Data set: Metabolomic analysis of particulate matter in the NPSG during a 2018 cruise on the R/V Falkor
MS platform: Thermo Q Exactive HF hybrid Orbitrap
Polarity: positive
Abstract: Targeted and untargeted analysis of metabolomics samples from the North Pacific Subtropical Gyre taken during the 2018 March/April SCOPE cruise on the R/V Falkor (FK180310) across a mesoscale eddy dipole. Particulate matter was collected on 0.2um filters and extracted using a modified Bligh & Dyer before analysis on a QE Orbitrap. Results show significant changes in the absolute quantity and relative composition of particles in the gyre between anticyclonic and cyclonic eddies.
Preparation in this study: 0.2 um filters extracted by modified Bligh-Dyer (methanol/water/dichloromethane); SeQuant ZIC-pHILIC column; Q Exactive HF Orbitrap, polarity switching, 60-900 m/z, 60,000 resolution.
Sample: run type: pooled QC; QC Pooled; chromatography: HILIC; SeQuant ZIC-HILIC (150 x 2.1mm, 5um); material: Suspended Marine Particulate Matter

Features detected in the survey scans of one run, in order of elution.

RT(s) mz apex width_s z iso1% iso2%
191 137.984 5.4e4 17 - - -
191 434.239 5.3e4 39 - - -
191 318.155 4.9e4 14 - - -
191 232.191 4.9e4 12 - - -
191 222.149 4.7e4 14 - - -
191 309.131 4.7e4 11 - - -
191 128.107 4.4e4 6 - - -
192 154.080 8.7e4 16 - - -
192 358.919 7.7e4 14 - - -
192 235.921 5.6e4 8 - - -
192 486.839 5.5e4 8 - - -
192 250.892 5.4e4 6 - - -
193 227.090 4.7e4 13 - - -
194 273.095 1.3e5 38 - - -
194 294.155 4.8e4 7 - - -
194 118.123 4.4e4 11 - - -
195 172.091 8.2e4 17 - - -
196 321.211 4.8e4 16 - - -
197 125.043 7.6e4 17 - - -
197 112.051 6.8e4 44 - - -
197 228.934 4.9e4 7 - - -
198 214.065 7.9e4 22 - - -
199 98.061 8.1e4 261 - - -
199 231.116 6.1e4 26 - - -
199 422.239 5.5e4 14 - - -
199 159.999 4.7e4 6 - - -
200 161.005 9.4e4 12 - - -
200 335.190 5.8e4 53 - - -
201 137.984 4.5e4 8 - - -
201 101.071 4.4e4 8 - - -
201 119.069 4.3e4 15 - - -
201 85.029 4.2e4 7 - - -
202 288.217 4.6e4 11 - - -
203 223.095 4.4e4 11 - - -
203 60.065 4.0e4 11 - - -
204 136.087 4.0e4 8 - - -
205 84.056 5.0e4 15 - - -
205 355.174 4.9e4 11 - - -
206 244.191 4.8e4 6 - - -
206 406.280 4.6e4 8 - - -
206 307.195 4.5e4 6 - - -
206 385.221 4.1e4 6 - - -
207 150.085 6.9e4 14 - - -
207 128.107 5.8e4 44 - - -
207 184.105 5.7e4 55 - - -
207 335.978 5.5e4 29 - - -
207 240.123 5.0e4 16 - - -
207 196.091 4.8e4 9 - - -
207 167.118 4.1e4 14 - - -
210 98.097 5.2e4 22 - - -
210 381.231 4.5e4 11 - - -
211 137.107 5.0e4 18 - - -
211 216.123 4.7e4 17 - - -
211 181.127 2.9e5 22 - - -
211 164.101 9.0e4 21 - - -
211 374.254 5.8e4 117 - - -
211 434.238 5.5e4 27 - - -
211 183.113 5.2e4 29 - - -
211 141.055 5.0e4 17 - - -
212 339.142 6.6e4 101 - - -
212 137.984 5.2e4 9 - - -
212 214.107 4.8e4 11 - - -
212 184.097 4.6e4 5 - - -
212 172.116 4.5e4 11 - - -
212 140.079 4.4e4 6 - - -
213 331.175 5.4e4 30 - - -
214 149.082 3.9e4 6 - - -
215 221.117 5.6e4 16 - - -
216 281.137 5.5e4 53 - - -
217 191.107 6.0e4 74 - - -
217 329.195 5.7e4 81 - - -
217 248.186 4.4e4 6 - - -
217 173.117 4.4e4 9 - - -
218 137.133 4.7e4 9 - - -
219 228.131 5.5e4 20 - - -
219 173.081 4.6e4 12 - - -
219 221.154 4.4e4 8 - - -
220 185.154 7.1e4 288 - - -
220 410.275 6.0e4 50 - - -
220 149.014 5.8e4 69 - - -
220 321.211 5.4e4 11 - - -
220 127.112 5.3e4 31 - - -
220 119.069 4.8e4 8 - - -
222 247.167 6.9e4 131 - - -
222 149.133 6.8e4 216 - - -
222 115.087 6.5e4 13 - - -
222 106.066 5.7e4 46 - - -
222 160.097 5.7e4 42 - - -
222 343.211 5.4e4 9 - - -
222 141.055 5.0e4 5 - - -
222 112.084 7.4e4 256 - - -
223 177.128 1.1e5 455 - - -
223 357.968 5.1e4 28 - - -
223 227.090 4.8e4 31 - - -
223 317.159 4.4e4 16 - - -
224 141.114 9.1e4 17 - - -
224 237.911 6.4e4 12 - - -
224 309.168 5.2e4 7 - - -
224 284.149 4.7e4 14 - - -
224 464.883 4.6e4 6 - - -
225 151.148 7.3e4 190 - - -
225 365.237 5.1e4 14 - - -
225 137.107 5.0e4 8 - - -
226 147.984 6.1e4 76 - - -
226 259.118 5.7e4 23 - - -
226 221.117 5.4e4 23 - - -
226 331.175 5.3e4 20 - - -
227 160.038 7.6e4 8 - - -
227 159.117 5.9e4 57 - - -
227 121.030 5.8e4 8 - - -
227 362.254 5.7e4 39 - - -
227 357.152 5.6e4 47 - - -
227 117.103 5.4e4 56 - - -
227 83.086 5.3e4 15 - - -
227 256.154 5.0e4 9 - - -
227 71.050 4.7e4 31 - - -
227 227.937 4.5e4 9 - - -
229 111.056 1.2e5 378 - - -
229 188.038 6.1e4 6 - - -
230 120.033 1.0e5 9 - - -
230 299.185 5.8e4 83 - - -
230 240.123 5.5e4 27 - - -
230 367.173 4.9e4 7 - - -
230 386.042 4.7e4 8 - - -
231 433.094 1.4e5 15 - - -
231 231.116 6.2e4 26 - - -
231 202.922 5.2e4 33 - - -
231 294.155 5.2e4 7 - - -
231 464.286 5.1e4 5 - - -
231 385.221 4.4e4 4 - - -
232 202.108 6.6e4 116 - - -
232 334.944 6.0e4 43 - - -
232 184.097 4.4e4 12 - - -
233 143.107 4.8e4 17 - - -
234 96.045 7.5e4 47 - - -
234 119.069 4.8e4 9 - - -
235 183.113 5.2e4 4 - - -
235 365.237 4.9e4 16 - - -
236 187.144 5.9e4 88 - - -
236 335.978 5.3e4 25 - - -
236 317.160 5.1e4 5 - - -
237 432.259 6.3e4 138 - - -
237 319.195 5.6e4 76 - - -
237 220.118 5.2e4 26 - - -
237 385.221 4.5e4 5 - - -
237 285.030 4.5e4 6 - - -
238 184.105 6.0e4 41 - - -
238 198.113 5.8e4 37 - - -
238 108.081 5.7e4 40 - - -
238 112.087 4.0e4 8 - - -
242 321.210 4.7e4 20 - - -
243 196.083 9.9e4 19 - - -
243 105.045 4.9e4 7 - - -
243 114.067 2.4e5 16 - - -
243 222.149 5.9e4 104 - - -
243 322.222 5.8e4 16 - - -
243 113.071 4.9e4 8 - - -
243 230.175 4.9e4 6 - - -
245 134.090 9.7e4 19 - - -
246 133.084 7.1e4 12 - - -
246 180.096 6.3e4 12 - - -
246 136.087 4.2e4 5 - - -
246 281.174 3.9e4 6 - - -
248 273.095 8.1e4 43 - - -
248 223.096 4.8e4 14 - - -
248 243.159 4.8e4 8 - - -
249 182.109 5.7e4 11 - - -
249 141.055 4.6e4 7 - - -
249 362.254 4.5e4 4 - - -
251 153.102 6.0e4 145 - - -
251 73.532 5.9e4 13 - - -
251 135.097 5.4e4 12 - - -
251 167.154 5.0e4 5 - - -
252 191.107 5.6e4 12 - - -
252 299.185 5.3e4 70 - - -
253 158.118 1.4e5 34 - - -
253 195.081 5.9e4 30 - - -
253 101.108 5.8e4 66 - - -
253 237.911 5.6e4 37 - - -
253 397.184 5.5e4 7 - - -
253 448.291 4.9e4 12 - - -
253 259.154 4.2e4 9 - - -
253 230.175 4.1e4 8 - - -
253 218.139 2.3e5 35 - - -
253 168.088 8.6e4 17 - - -
253 283.283 7.4e4 172 - - -
253 136.076 6.2e4 103 - - -
253 365.237 5.4e4 16 - - -
253 406.280 4.7e4 6 - - -
253 273.170 4.6e4 8 - - -
253 221.154 4.6e4 16 - - -
254 146.118 7.9e4 21 - - -
254 227.090 5.2e4 47 - - -
254 367.173 5.2e4 26 - - -
254 198.113 5.1e4 8 - - -
255 184.097 4.7e4 19 - - -
256 181.122 2.6e5 471 - - -
256 140.059 7.1e4 15 - - -
256 140.143 5.6e4 23 - - -
256 448.255 5.3e4 59 - - -
256 411.989 5.2e4 50 - - -
256 137.107 5.2e4 21 - - -
257 161.999 6.4e4 16 - - -
257 143.070 6.1e4 178 - - -
257 83.050 5.9e4 179 - - -
257 385.221 5.2e4 8 - - -
257 160.037 5.2e4 5 - - -
260 94.066 2.1e5 21 - - -
260 146.093 8.5e4 19 - - -
260 239.089 6.3e4 118 - - -
260 295.190 6.2e4 113 - - -
260 140.107 5.7e4 66 - - -
260 381.231 5.2e4 46 - - -
260 231.116 5.1e4 12 - - -
261 120.081 2.6e5 20 - - -
261 183.138 8.1e4 271 - - -
261 288.217 6.2e4 71 - - -
261 275.149 5.8e4 82 - - -
261 161.132 5.3e4 5 - - -
261 357.153 5.1e4 9 - - -
261 321.211 4.9e4 5 - - -
261 119.069 4.6e4 18 - - -
263 93.041 6.0e4 129 - - -
263 195.027 6.0e4 16 - - -
264 176.035 8.4e4 13 - - -
264 199.112 5.5e4 6 - - -
264 244.191 5.1e4 19 - - -
264 187.144 6.1e4 58 - - -
264 331.175 5.2e4 18 - - -
264 87.056 4.8e4 5 - - -
265 174.137 9.0e4 19 - - -
265 128.131 6.6e4 10 - - -
265 374.254 5.9e4 10 - - -
265 410.275 5.7e4 9 - - -
265 332.243 5.0e4 6 - - -
265 345.190 4.9e4 7 - - -
265 102.128 4.9e4 39 - - -
265 149.060 4.4e4 12 - - -
265 281.175 4.3e4 17 - - -
267 258.170 6.2e4 61 - - -
267 363.221 6.2e4 91 - - -
267 397.184 5.2e4 10 - - -
267 159.117 5.0e4 9 - - -
268 195.102 1.3e5 437 - - -
268 229.107 6.7e4 117 - - -
268 226.144 5.6e4 21 - - -
268 243.159 5.4e4 20 - - -
269 125.096 2.7e5 451 - - -
269 101.071 9.4e4 14 - - -
269 334.944 6.7e4 30 - - -
269 239.089 5.8e4 26 - - -
269 284.149 5.2e4 8 - - -
269 160.097 5.2e4 33 - - -
269 167.118 5.1e4 26 - - -
269 223.096 5.0e4 17 - - -
269 140.079 4.8e4 12 - - -
270 167.154 7.2e4 40 - - -
270 275.149 5.9e4 35 - - -
270 113.071 5.5e4 33 - - -
270 198.113 5.3e4 10 - - -
270 313.143 5.0e4 12 - - -
270 367.173 4.8e4 12 - - -
270 385.221 4.7e4 6 - - -
271 174.022 2.9e5 14 - - -
271 117.103 4.7e4 5 - - -
272 271.190 6.1e4 63 - - -
272 184.105 5.6e4 33 - - -
272 141.055 5.4e4 17 - - -
272 142.123 5.2e4 21 - - -
272 212.936 5.0e4 7 - - -
272 85.029 4.8e4 6 - - -
273 192.123 1.5e5 20 - - -
273 422.239 5.9e4 75 - - -
273 216.123 5.0e4 19 - - -
273 118.123 4.1e4 9 - - -
274 339.180 4.6e4 12 - - -
274 84.056 4.7e4 6 - - -
277 102.034 6.0e4 6 - - -
277 203.092 4.3e4 12 - - -
278 319.896 7.9e4 17 - - -
278 228.131 5.6e4 66 - - -
278 173.117 5.3e4 28 - - -
278 309.168 5.3e4 10 - - -
278 238.108 4.7e4 8 - - -
279 155.082 6.4e4 17 - - -
279 294.155 5.4e4 46 - - -
279 307.195 5.0e4 15 - - -
279 244.191 5.0e4 15 - - -
280 105.043 7.7e4 50 - - -
281 107.967 1.5e5 17 - - -
282 191.107 6.0e4 52 - - -
282 281.138 5.6e4 46 - - -
282 410.275 5.2e4 5 - - -
283 231.116 6.0e4 17 - - -
283 285.144 5.9e4 17 - - -
283 207.138 5.4e4 88 - - -
283 365.237 5.1e4 19 - - -
283 137.107 5.0e4 12 - - -
283 147.959 4.8e4 10 - - -
284 212.140 7.2e4 16 - - -
284 253.924 6.5e4 7 - - -
284 273.170 5.7e4 41 - - -
285 117.103 4.8e4 31 - - -
285 142.123 4.5e4 9 - - -
286 188.092 6.5e4 28 - - -
286 256.155 5.3e4 7 - - -
286 153.102 4.7e4 4 - - -
287 250.080 7.6e4 16 - - -
288 196.108 1.1e5 30 - - -
288 228.098 1.0e5 19 - - -
288 209.154 7.6e4 244 - - -
288 83.050 6.3e4 21 - - -
288 300.181 6.2e4 109 - - -
288 313.144 6.0e4 5 - - -
288 167.118 5.5e4 32 - - -
288 220.118 5.3e4 21 - - -
288 119.069 5.0e4 14 - - -
288 351.221 4.5e4 9 - - -
289 204.079 6.5e4 13 - - -
289 149.117 5.0e4 38 - - -
289 284.149 4.9e4 11 - - -
289 187.108 4.5e4 9 - - -
291 183.113 5.8e4 70 - - -
291 127.112 5.3e4 52 - - -
291 173.081 5.1e4 9 - - -
291 110.105 4.4e4 7 - - -
291 309.169 4.1e4 4 - - -
292 288.217 5.0e4 12 - - -
292 227.090 4.6e4 15 - - -
293 159.117 4.9e4 10 - - -
293 71.050 4.4e4 9 - - -
293 60.064 4.4e4 7 - - -
294 161.999 8.1e4 39 - - -
294 274.936 8.0e4 8 - - -
294 402.883 5.8e4 16 - - -
294 202.922 5.6e4 16 - - -
294 385.221 5.4e4 8 - - -
295 466.265 4.3e4 8 - - -
296 150.078 1.0e5 18 - - -
296 108.081 5.3e4 44 - - -
296 317.159 5.2e4 8 - - -
296 330.228 4.9e4 11 - - -
296 230.175 4.8e4 14 - - -
297 248.186 6.2e4 12 - - -
297 319.195 5.6e4 29 - - -
297 137.107 4.9e4 17 - - -
297 198.113 4.6e4 29 - - -
298 73.532 7.6e4 32 - - -
298 362.254 5.8e4 58 - - -
298 381.230 5.7e4 7 - - -
299 223.097 5.5e4 18 - - -
299 268.155 5.1e4 38 - - -
300 102.128 5.0e4 20 - - -
300 143.107 4.9e4 7 - - -
300 161.133 4.6e4 11 - - -
300 259.154 4.6e4 10 - - -
301 313.143 5.9e4 9 - - -
301 271.190 5.4e4 33 - - -
302 336.326 6.6e4 13 - - -
302 329.196 6.4e4 99 - - -
302 321.211 6.0e4 45 - - -
302 351.220 4.8e4 8 - - -
303 153.127 6.9e4 246 - - -
304 388.233 7.6e4 193 - - -
304 309.131 5.1e4 25 - - -
304 172.116 5.1e4 8 - - -
304 355.174 5.0e4 6 - - -
304 289.165 4.9e4 8 - - -
304 281.175 4.6e4 6 - - -
304 310.186 4.3e4 16 - - -
307 206.139 3.2e5 23 - - -
307 448.291 5.5e4 39 - - -
307 288.217 5.5e4 5 - - -
307 359.206 5.3e4 11 - - -
308 414.989 8.6e4 32 - - -
308 76.248 6.3e4 13 - - -
308 363.221 5.9e4 15 - - -
308 158.027 5.8e4 6 - - -
308 385.221 5.4e4 8 - - -
308 275.149 5.1e4 6 - - -
309 207.170 1.6e5 14 - - -
309 75.905 7.2e4 14 - - -
309 184.105 6.0e4 8 - - -
309 371.114 5.4e4 6 - - -
309 331.175 5.4e4 46 - - -
310 434.239 5.9e4 86 - - -
310 307.194 5.7e4 34 - - -
310 147.984 5.1e4 11 - - -
310 265.143 5.0e4 6 - - -
311 239.089 6.8e4 31 - - -
311 84.081 4.0e4 8 - - -
312 179.024 8.4e4 10 - - -
312 135.067 4.6e4 6 - - -
313 429.005 2.1e5 17 - - -
313 431.003 8.7e4 21 - - -
313 294.155 7.2e4 39 - - -
313 399.145 5.4e4 6 - - -
314 463.047 1.5e5 14 - - -
314 490.058 1.4e5 15 - - -
314 492.056 8.1e4 13 - - -
